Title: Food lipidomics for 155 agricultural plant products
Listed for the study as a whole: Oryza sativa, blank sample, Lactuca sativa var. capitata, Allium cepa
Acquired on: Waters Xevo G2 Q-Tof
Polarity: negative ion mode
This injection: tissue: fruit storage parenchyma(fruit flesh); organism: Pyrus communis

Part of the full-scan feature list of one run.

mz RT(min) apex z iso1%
178.842 5.70 2.0e3 - -
669.444 5.70 9.2e2 - -
180.842 5.71 9.0e2 - -
933.691 5.76 7.5e2 - -
671.468 5.76 6.5e2 1 33
1065.700 5.77 5.5e2 - -
176.846 5.77 9.8e2 - -
916.712 5.77 8.4e2 1 75
1030.686 5.77 5.8e2 - -
320.710 5.78 5.4e2 - -
813.624 5.79 9.6e2 1 36
1073.739 5.79 6.1e2 - -
812.618 5.80 1.8e3 1 37
671.469 5.83 5.3e2 - -
695.464 5.83 1.0e3 - -
813.629 5.84 8.9e2 - -
669.443 5.84 9.0e2 - -
693.451 5.84 7.0e2 - -
813.607 5.86 5.4e2 - -
696.452 5.87 6.7e2 - -
180.839 5.88 7.3e2 - -
669.452 5.88 7.8e2 - -
100.933 5.89 1.3e3 - -
133.013 5.90 7.1e2 - -
691.440 5.90 7.0e2 1 58
669.458 5.93 9.2e2 - -
180.841 5.93 7.6e2 - -
109.041 5.94 6.1e2 - -
299.207 5.95 5.2e2 - -
158.975 5.95 1.2e3 - -
691.441 5.95 6.5e2 - -
883.669 5.96 6.0e3 1 64
900.661 5.96 1.2e3 - -
669.443 5.98 9.4e2 - -
875.638 5.98 6.5e2 1 64
1027.749 5.98 5.8e2 - -
873.640 5.99 1.2e3 - -
180.838 5.99 7.5e2 - -
1440.903 6.00 5.8e2 - -
875.623 6.00 7.0e2 - -
1053.761 6.01 1.2e3 1 76
827.633 6.03 1.6e3 - -
669.453 6.03 9.0e2 - -
826.634 6.05 2.5e3 - -
691.432 6.05 5.9e2 1 61
158.979 6.06 1.0e3 - -
827.640 6.07 1.2e3 1 46
100.932 6.08 1.0e3 - -
180.840 6.11 9.5e2 - -
671.470 6.11 5.5e2 - -
158.975 6.14 1.1e3 - -
695.471 6.15 9.0e2 - -
100.937 6.16 6.1e2 - -
144.881 6.16 5.8e2 - -
133.013 6.16 5.3e2 - -
109.040 6.17 8.5e2 - -
859.666 6.18 7.8e2 - -
691.441 6.18 5.8e2 - -
860.677 6.19 8.7e2 1 29
669.447 6.20 8.7e2 - -
1031.778 6.21 7.0e2 - -
176.842 6.22 8.8e2 - -
1029.762 6.23 2.4e3 1 70
695.464 6.24 8.3e2 - -
696.478 6.26 5.5e2 1 43
158.976 6.27 1.4e3 1 13
885.688 6.27 1.2e3 - -
180.842 6.27 7.4e2 - -
176.845 6.28 1.3e3 - -
669.453 6.28 8.0e2 - -
902.680 6.28 6.4e2 - -
885.674 6.29 1.2e3 1 72
1055.774 6.30 8.2e2 1 83
178.843 6.31 1.8e3 - -
840.666 6.31 1.1e3 - -
180.837 6.31 6.1e2 - -
219.846 6.31 5.5e2 - -
109.040 6.32 6.3e2 - -
180.842 6.32 8.5e2 - -
840.647 6.32 7.1e2 - -
176.846 6.38 9.2e2 - -
671.469 6.38 7.4e2 - -
697.486 6.40 5.4e2 - -
1005.761 6.41 1.1e3 1 52
142.882 6.41 5.5e2 - -
109.041 6.41 6.1e2 - -
1006.776 6.43 7.1e2 - -
176.843 6.47 1.0e3 - -
695.467 6.47 7.2e2 - -
754.423 6.47 5.7e2 - -
121.047 6.48 7.4e2 - -
669.455 6.48 8.8e2 - -
1032.786 6.50 1.1e3 1 46
691.437 6.50 7.3e2 - -
695.476 6.51 6.4e2 - -
669.447 6.51 8.1e2 - -
133.012 6.51 5.9e2 - -
1031.778 6.52 1.9e3 - -
695.467 6.53 7.2e2 - -
669.458 6.57 7.1e2 - -
1057.793 6.57 6.4e2 1 74
693.448 6.59 5.2e2 - -
545.492 6.60 6.6e2 - -
180.836 6.60 9.0e2 - -
109.043 6.61 5.2e2 - -
158.976 6.61 1.5e3 - -
322.713 6.61 5.4e2 - -
180.839 6.62 7.4e2 - -
299.195 6.62 5.5e2 - -
1058.794 6.62 5.3e2 - -
669.454 6.65 6.8e2 - -
691.435 6.67 5.4e2 - -
109.040 6.67 6.3e2 - -
176.842 6.68 9.0e2 - -
669.451 6.69 9.2e2 - -
180.842 6.69 7.4e2 - -
1007.776 6.71 1.2e3 - -
178.842 6.73 1.7e3 - -
691.428 6.75 5.2e2 - -
1033.789 6.77 7.0e2 - -
1034.791 6.78 5.6e2 - -
1033.800 6.80 6.8e2 - -
669.448 6.88 6.6e2 - -
176.844 6.90 1.3e3 - -
691.436 6.91 6.3e2 - -
109.041 6.91 5.9e2 - -
158.976 6.92 1.2e3 - -
322.718 6.92 7.2e2 - -
669.443 6.92 7.2e2 - -
180.840 6.92 8.0e2 - -
669.445 7.01 5.7e2 - -
691.437 7.04 6.3e2 1 53
669.455 7.04 6.1e2 - -
695.464 7.05 7.8e2 - -
100.934 7.05 1.5e3 - -
197.807 7.14 5.4e2 - -
176.845 7.19 1.1e3 - -
669.457 7.19 7.5e2 - -
670.448 7.19 5.2e2 - -
158.976 7.23 1.1e3 - -
158.975 7.29 1.3e3 - -
180.841 7.30 9.1e2 - -
320.717 7.30 5.2e2 - -
176.844 7.40 1.1e3 - -
691.430 7.43 6.3e2 - -
669.451 7.44 6.5e2 - -
695.475 7.44 5.4e2 - -
322.713 7.48 5.5e2 - -
176.841 7.51 1.3e3 - -
695.463 7.53 6.0e2 - -
691.429 7.53 5.9e2 - -
158.977 7.54 1.0e3 - -
109.041 7.56 6.8e2 - -
176.844 7.57 1.4e3 - -
669.456 7.59 7.5e2 - -
691.431 7.62 5.2e2 - -
669.445 7.63 7.8e2 - -
109.042 7.64 6.6e2 - -
670.444 7.65 5.3e2 - -
133.013 7.67 5.6e2 - -
299.202 7.70 5.3e2 - -
695.460 7.75 6.7e2 - -
109.040 7.78 6.6e2 - -
695.468 7.78 5.9e2 - -
180.839 7.78 9.5e2 - -
142.881 7.78 6.2e2 - -
158.975 7.79 9.3e2 - -
669.445 7.80 5.7e2 - -
320.718 7.81 7.0e2 - -
180.842 7.83 7.3e2 - -
748.622 7.84 7.4e2 - -
748.611 7.87 8.2e2 - -
749.622 7.90 5.2e2 - -
180.839 7.91 6.3e2 - -
100.933 7.92 1.2e3 - -
180.839 7.96 5.8e2 - -
669.442 7.97 6.2e2 - -
299.197 7.97 6.5e2 - -
320.719 7.99 5.7e2 - -
299.202 8.01 5.2e2 - -
195.813 8.03 5.6e2 - -
109.042 8.10 7.4e2 - -
691.432 8.14 6.2e2 - -
180.840 8.16 9.3e2 - -
178.842 8.19 1.9e3 - -
158.975 8.19 9.7e2 - -
695.473 8.21 6.8e2 - -
669.452 8.21 5.9e2 - -
695.462 8.26 5.4e2 - -
299.201 8.28 9.1e2 - -
669.449 8.30 6.9e2 - -
109.039 8.30 1.1e3 - -
180.843 8.32 1.4e3 - -
158.975 8.39 1.0e3 - -
669.454 8.40 5.8e2 - -
695.465 8.46 5.8e2 1 33
158.977 8.49 1.1e3 1 13
693.454 8.49 7.0e2 - -
158.975 8.55 8.5e2 - -
691.445 8.55 6.7e2 - -
